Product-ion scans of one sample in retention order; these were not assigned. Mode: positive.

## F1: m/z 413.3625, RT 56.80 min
++++ (70-100%): 111.0461 129.0511
+++ (30-70%): 57.0101 70.9900 85.0720 101.1370 114.8551 301.1851
++ (10-30%): 172.1720 353.0570

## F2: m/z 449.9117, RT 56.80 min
++++ (70-100%): 98.8631
+++ (30-70%): 208.9760 211.0461 284.9900 355.0370
++ (10-30%): 225.0920 320.7921 338.4201 363.0310 433.1450

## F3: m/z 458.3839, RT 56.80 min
++++ (70-100%): 126.9460 199.0290
+++ (30-70%): 71.0920 88.0331 109.0810 153.0500 203.2320 216.9620 413.0391 440.2431

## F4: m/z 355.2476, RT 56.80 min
++++ (70-100%): 284.9970
+++ (30-70%): 73.0100 90.9891
++ (10-30%): 268.8900
+ (0-10%): 56.9900 75.0090 249.2461 338.9620

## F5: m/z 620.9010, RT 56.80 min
++++ (70-100%): 412.7331 427.5090 454.8420 469.7780 511.9861 539.0370
+++ (30-70%): 427.8851 430.7910 496.7951 590.8020

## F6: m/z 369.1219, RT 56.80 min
++++ (70-100%): 285.9850
+++ (30-70%): 72.9901 91.0221 111.0541 129.0961 284.9570 356.0150
++ (10-30%): 74.0620 130.0450 147.0701

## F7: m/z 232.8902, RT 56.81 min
++++ (70-100%): 162.8520 219.0250
+++ (30-70%): 56.9860 144.9660 158.9361 161.0050 176.9980 216.9540
++ (10-30%): 58.9430 149.1170

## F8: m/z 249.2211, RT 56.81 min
++++ (70-100%): 118.0770 161.0640 193.1330
+++ (30-70%): 56.9261
++ (10-30%): 58.9770 104.9670 132.9940 137.0720 175.2280 231.1561

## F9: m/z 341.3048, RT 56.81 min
++++ (70-100%): 105.0600 163.0600
+++ (30-70%): 73.0360 91.0210
++ (10-30%): 56.9260 74.9740 98.9610 123.0490 202.0021 326.9160

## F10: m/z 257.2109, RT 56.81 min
++++ (70-100%): 56.9371 71.0360
+++ (30-70%): 54.9490 82.9950 142.0790 183.0950 201.0721 229.1750
++ (10-30%): 141.0561 199.0780

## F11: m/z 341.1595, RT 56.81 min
++++ (70-100%): 73.0221 90.9970 99.1040
+++ (30-70%): 324.9340
+ (0-10%): 71.0700 75.0520 81.0200 97.0970 224.9820 280.9030

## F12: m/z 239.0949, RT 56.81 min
++++ (70-100%): 222.1600
+++ (30-70%): 73.0311 91.0211
++ (10-30%): 56.9430 104.9451 125.9330 158.0620 184.1211 211.9451 216.8870

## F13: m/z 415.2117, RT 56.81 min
++++ (70-100%): 119.1360
+++ (30-70%): 345.0490
++ (10-30%): 73.0820 91.0680
+ (0-10%): 102.0981 135.0321 282.9280 302.2960 370.1300 397.4290

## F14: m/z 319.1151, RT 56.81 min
++++ (70-100%): 98.9220
+++ (30-70%): 120.9980
++ (10-30%): 56.8951 105.0631 148.9210 151.0811 173.0280 224.9490 245.1211 249.1271

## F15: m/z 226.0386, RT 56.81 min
++++ (70-100%): 54.9641
+++ (30-70%): 83.0920
++ (10-30%): 72.9341
+ (0-10%): 56.9960 69.0641 84.9101 95.0830 100.1040 121.0631 209.1030

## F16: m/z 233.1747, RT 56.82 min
++++ (70-100%): 144.9861 219.0970
+++ (30-70%): 56.9760 58.9780 84.9550 163.0050 177.0040 187.1050 215.0691 217.0571

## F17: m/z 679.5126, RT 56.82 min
++++ (70-100%): 661.4651
+++ (30-70%): 184.1891 300.1250 394.1290
++ (10-30%): 90.8960 119.9830 323.0930 336.2300 452.4480 453.6690

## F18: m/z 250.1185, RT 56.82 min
++++ (70-100%): 58.9310 100.9490 162.1390
+++ (30-70%): 56.9210 81.0130 104.9371 192.1071 194.0530 221.8920 231.9081

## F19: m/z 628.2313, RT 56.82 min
++++ (70-100%): 239.0320 240.9950 297.0240
+++ (30-70%): 221.0260 223.1940 225.0490 226.9290 229.2650 299.2200 301.3080

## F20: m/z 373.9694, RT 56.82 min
++++ (70-100%): 287.9070
+++ (30-70%): 72.9201 91.0510 250.9490 358.1241
++ (10-30%): 73.9471 92.9961 207.0020 232.8810 356.0800

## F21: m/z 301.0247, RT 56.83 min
++++ (70-100%): 242.0240 255.0510
+++ (30-70%): 54.9250 56.9320 98.9160 112.9900 210.9961 215.0271 283.0550 285.1510

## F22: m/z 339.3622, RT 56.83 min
++++ (70-100%): 56.9500 83.0160 85.0680 94.9971 97.0101 225.9530
+++ (30-70%): 109.0330 110.9010 123.0571 243.9581

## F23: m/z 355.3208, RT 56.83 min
++++ (70-100%): 285.1030
+++ (30-70%): 73.0161 91.0721
++ (10-30%): 268.9620
+ (0-10%): 56.9820 95.0800 120.9570 159.1050 276.9970 339.0881

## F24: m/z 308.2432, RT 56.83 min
++++ (70-100%): 101.1180
+++ (30-70%): 56.9440 58.9470
++ (10-30%): 55.9440 89.0310 95.1100 120.9340 163.8830 217.7550 291.2050

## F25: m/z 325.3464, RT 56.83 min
++++ (70-100%): 56.9300
+++ (30-70%): 68.9840 70.9390 83.0790 111.1151
++ (10-30%): 58.9251 85.0490 109.1080 181.0820 307.1181

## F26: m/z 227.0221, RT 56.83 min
++++ (70-100%): 100.0640
++ (10-30%): 54.9570 69.0390 114.0640
+ (0-10%): 82.9940 104.9951 108.1200 115.0170 123.0321 151.0490

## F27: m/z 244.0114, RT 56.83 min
++++ (70-100%): 159.9420
+++ (30-70%): 54.9520 83.0571 215.9810
++ (10-30%): 73.0391 84.9341 112.0250 130.0210 132.0050 157.8790

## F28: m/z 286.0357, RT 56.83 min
++++ (70-100%): 163.0401 218.9360
+++ (30-70%): 144.9190 160.9641 216.8970 244.9960
++ (10-30%): 56.9540 244.0181 263.0641 269.9990

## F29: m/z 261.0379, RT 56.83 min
++++ (70-100%): 159.9301
+++ (30-70%): 215.8570
++ (10-30%): 158.8880 169.8980 171.8820 188.0270 213.9710 216.2491 243.2231 243.9521

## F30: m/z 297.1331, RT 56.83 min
++++ (70-100%): 227.0350
++ (10-30%): 56.9681 72.9761 81.0940 91.0041 225.0800 226.0910 229.0500 282.9001
+ (0-10%): 92.9140

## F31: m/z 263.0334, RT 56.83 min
++++ (70-100%): 145.0181 160.9800 161.9220 162.9291 218.9660 245.0570
+++ (30-70%): 216.9611 217.9211
++ (10-30%): 95.0150 179.0360

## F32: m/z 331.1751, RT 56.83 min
++++ (70-100%): 98.9270
+++ (30-70%): 229.0060
++ (10-30%): 91.0500 271.0051
+ (0-10%): 57.0660 92.0340 149.0360 176.8320 223.1710 313.3260

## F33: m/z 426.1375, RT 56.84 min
++++ (70-100%): 203.1371
++ (10-30%): 121.1520 139.1010 185.0611
+ (0-10%): 56.9790 97.1340 149.0211 157.0471 167.0980 203.8280

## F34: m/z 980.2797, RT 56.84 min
++++ (70-100%): 299.0040
+++ (30-70%): 225.1340 239.0001 355.1381 358.9711
++ (10-30%): 359.8040 414.8661 429.2610 503.0960 950.0000

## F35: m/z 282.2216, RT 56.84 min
++++ (70-100%): 268.0460
+++ (30-70%): 57.0120 72.8900 84.9551 265.9570
++ (10-30%): 58.9530 71.0301 87.0841 263.9650 266.9441

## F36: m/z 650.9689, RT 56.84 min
++++ (70-100%): 354.8690 551.0231
+++ (30-70%): 221.0161 429.1011 439.5240 467.1221 481.6900 508.9730 512.8980 583.1401

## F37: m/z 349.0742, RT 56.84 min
++++ (70-100%): 147.0000 229.0360
++ (10-30%): 56.8970 99.0290 148.8910
+ (0-10%): 58.8911 137.1131 217.0860 271.2560 330.8781

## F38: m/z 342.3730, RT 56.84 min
++++ (70-100%): 56.9571 99.0170
+++ (30-70%): 70.9710 73.0640 85.0290 91.0350 100.0720
++ (10-30%): 83.0291 92.0991 325.8810

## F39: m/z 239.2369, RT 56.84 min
++++ (70-100%): 90.9871 221.1181
+++ (30-70%): 72.9490 105.0810
++ (10-30%): 56.9870 59.0191 89.0421 95.0380 119.1460 133.1580

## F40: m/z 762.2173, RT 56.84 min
++++ (70-100%): 184.0860 298.8260 301.2630 475.5300
+++ (30-70%): 72.9810 148.9950 280.9470 360.1160 456.0090 623.9460

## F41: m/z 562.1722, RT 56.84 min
++++ (70-100%): 286.8440
+++ (30-70%): 268.9750 287.2291 404.4861 407.0391 442.4670 509.2160
++ (10-30%): 297.8350 422.9970 516.2030

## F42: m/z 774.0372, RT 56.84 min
++++ (70-100%): 221.0860 225.0420
+++ (30-70%): 166.9380 241.0430 295.1800 296.1681 297.2280 299.9411 369.0401
++ (10-30%): 238.7990

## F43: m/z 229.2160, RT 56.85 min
++++ (70-100%): 100.0691
++ (10-30%): 54.9741 68.9790 83.1150 94.9841 114.0061 115.0240 150.9611
+ (0-10%): 57.0460 183.0921

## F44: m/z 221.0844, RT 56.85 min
++++ (70-100%): 148.9960
++ (10-30%): 72.9471 90.9930 93.0520
+ (0-10%): 57.0190 75.0350 92.0200 107.0650 177.0480 208.9020

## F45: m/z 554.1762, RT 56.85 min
++++ (70-100%): 221.0741 222.9860 239.2310 240.8630 355.0190 385.7730
+++ (30-70%): 240.2840 241.2180 243.1030 357.2160

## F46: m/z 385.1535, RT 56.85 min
++++ (70-100%): 226.9980
+++ (30-70%): 225.0330 226.0770 241.0450
++ (10-30%): 72.9541 91.0300 223.1140 239.0460 246.0520 301.0860

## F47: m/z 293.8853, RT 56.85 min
++++ (70-100%): 221.0760
+++ (30-70%): 101.0770 156.9281 161.1380 198.9691 203.0741
++ (10-30%): 102.0781 174.9860 238.1631 270.8820

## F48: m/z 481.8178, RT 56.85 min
++++ (70-100%): 407.6700
+++ (30-70%): 371.7790
++ (10-30%): 124.0670 291.2710 356.8851 369.2910 388.2730 390.1700 397.8380 401.0500

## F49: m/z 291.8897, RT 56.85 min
++++ (70-100%): 121.0411 196.7681 249.8661
+++ (30-70%): 84.0790 95.0260 148.9280 157.0801 178.8311 220.1370 268.7120

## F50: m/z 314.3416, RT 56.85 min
++++ (70-100%): 54.9141 91.0210 225.0580
+++ (30-70%): 81.0711 92.0290 148.9440
++ (10-30%): 99.0760 149.9910
+ (0-10%): 57.0000 153.0800

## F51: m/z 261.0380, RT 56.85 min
++++ (70-100%): 159.9180
+++ (30-70%): 99.0160 144.9530 161.0170 162.9820 169.9641 216.0430 216.9990 219.0051 245.0380

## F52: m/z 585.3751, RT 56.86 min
++++ (70-100%): 202.0930
+++ (30-70%): 88.9060 102.0380 284.0760 385.1081 387.7270 467.0220 485.0821
++ (10-30%): 383.0860 553.4001

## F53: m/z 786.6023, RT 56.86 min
++++ (70-100%): 184.0320
++ (10-30%): 184.9800
+ (0-10%): 201.8301 287.1300 484.4211 527.4290 553.5600 685.9790 726.8100 741.3810

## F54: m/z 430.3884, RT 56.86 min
++++ (70-100%): 360.0431
++ (10-30%): 73.1030 99.0311 203.0570 203.9601 205.2381 326.0620 359.0380 376.2800
+ (0-10%): 206.2521

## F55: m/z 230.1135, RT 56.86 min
++++ (70-100%): 100.1070
++ (10-30%): 56.9300 69.0690 88.9740 114.1160 115.0871 184.1911 202.1460
+ (0-10%): 84.0940 146.1820

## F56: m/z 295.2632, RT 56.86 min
++++ (70-100%): 225.0361
+++ (30-70%): 91.1040
++ (10-30%): 73.0281 227.0161

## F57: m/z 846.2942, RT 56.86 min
++++ (70-100%): 221.1180 239.0370
+++ (30-70%): 148.9270 224.9121 298.7930 369.1400
++ (10-30%): 166.9800 295.1160 359.0850 429.0430

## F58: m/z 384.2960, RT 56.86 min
++++ (70-100%): 58.9890
++ (10-30%): 56.9850 88.0290 97.0421 116.9980 208.9460 214.1831 326.8721 335.3161 367.1651

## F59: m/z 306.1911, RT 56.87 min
++++ (70-100%): 121.0920
+++ (30-70%): 148.9610 213.1660
++ (10-30%): 57.0060 58.9940 144.9771 163.1100 219.1440 229.1281 289.1830

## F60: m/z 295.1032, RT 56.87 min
++++ (70-100%): 226.9630 228.0440
+++ (30-70%): 57.0510
++ (10-30%): 74.9720 91.0250 94.9960 99.0440 225.1120 228.9481 284.0531

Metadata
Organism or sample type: Homo sapiens
Acquired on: Orbitrap Eclipse
Run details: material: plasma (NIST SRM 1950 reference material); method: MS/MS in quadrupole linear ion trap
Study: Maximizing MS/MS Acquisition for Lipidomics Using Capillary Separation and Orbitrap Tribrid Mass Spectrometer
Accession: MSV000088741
